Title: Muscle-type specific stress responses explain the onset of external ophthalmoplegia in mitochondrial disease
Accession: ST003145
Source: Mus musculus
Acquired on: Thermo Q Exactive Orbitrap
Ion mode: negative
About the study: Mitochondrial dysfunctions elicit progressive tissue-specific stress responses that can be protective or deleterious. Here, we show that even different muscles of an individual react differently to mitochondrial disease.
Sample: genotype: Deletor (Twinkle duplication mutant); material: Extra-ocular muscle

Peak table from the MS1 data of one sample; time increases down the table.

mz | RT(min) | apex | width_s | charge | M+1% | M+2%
189.040 | 7.60 | 8.4e5 | 15 | - | - | -
60.981 | 7.62 | 5.1e6 | 5 | - | - | -
160.098 | 7.63 | 5.3e5 | 16 | - | - | -
61.005 | 7.65 | 4.0e6 | 7 | - | - | -
59.997 | 7.65 | 2.9e5 | 16 | - | - | -
269.248 | 7.65 | 2.7e5 | 30 | - | - | -
169.098 | 7.65 | 2.5e5 | 22 | - | - | -
115.004 | 7.67 | 1.2e6 | 35 | - | - | -
283.068 | 7.67 | 1.9e5 | 15 | - | - | -
91.649 | 7.67 | 1.7e5 | 28 | - | - | -
158.119 | 7.69 | 6.6e5 | 12 | - | - | -
204.088 | 7.69 | 3.8e5 | 10 | - | - | -
199.170 | 7.69 | 2.0e5 | 12 | - | - | -
89.047 | 7.69 | 1.4e5 | 19 | - | - | -
264.109 | 7.71 | 4.8e5 | 15 | - | - | -
133.051 | 7.71 | 1.6e5 | 6 | - | - | -
89.002 | 7.71 | 1.6e5 | 7 | - | - | -
202.109 | 7.73 | 5.5e5 | 14 | - | - | -
179.056 | 7.75 | 2.5e5 | 22 | - | - | -
470.189 | 7.81 | 7.0e5 | 9 | - | - | -
178.072 | 7.85 | 8.1e5 | 17 | - | - | -
221.067 | 7.85 | 1.8e5 | 8 | - | - | -
60.980 | 7.87 | 3.6e6 | 6 | - | - | -
75.009 | 7.87 | 3.0e6 | 15 | - | - | -
384.153 | 7.87 | 1.2e6 | 14 | - | - | -
116.072 | 7.87 | 7.9e5 | 19 | - | - | -
162.077 | 7.89 | 4.6e5 | 22 | - | - | -
103.040 | 7.89 | 2.0e5 | 12 | - | - | -
185.022 | 7.91 | 5.0e5 | 15 | - | - | -
337.044 | 7.91 | 4.9e5 | 15 | - | - | -
268.070 | 7.93 | 1.6e6 | 15 | - | - | -
213.079 | 7.93 | 2.0e5 | 27 | - | - | -
60.997 | 7.94 | 1.4e6 | 9 | - | - | -
803.239 | 7.94 | 1.0e6 | 9 | 1 | 32 | -
59.464 | 7.94 | 5.4e5 | 12 | - | - | -
61.031 | 7.94 | 2.4e5 | 36 | - | - | -
60.999 | 7.96 | 7.8e5 | 20 | - | - | -
652.235 | 7.96 | 5.0e5 | 9 | - | - | -
132.030 | 7.96 | 2.7e5 | 12 | - | - | -
91.649 | 7.96 | 1.8e5 | 29 | - | - | -
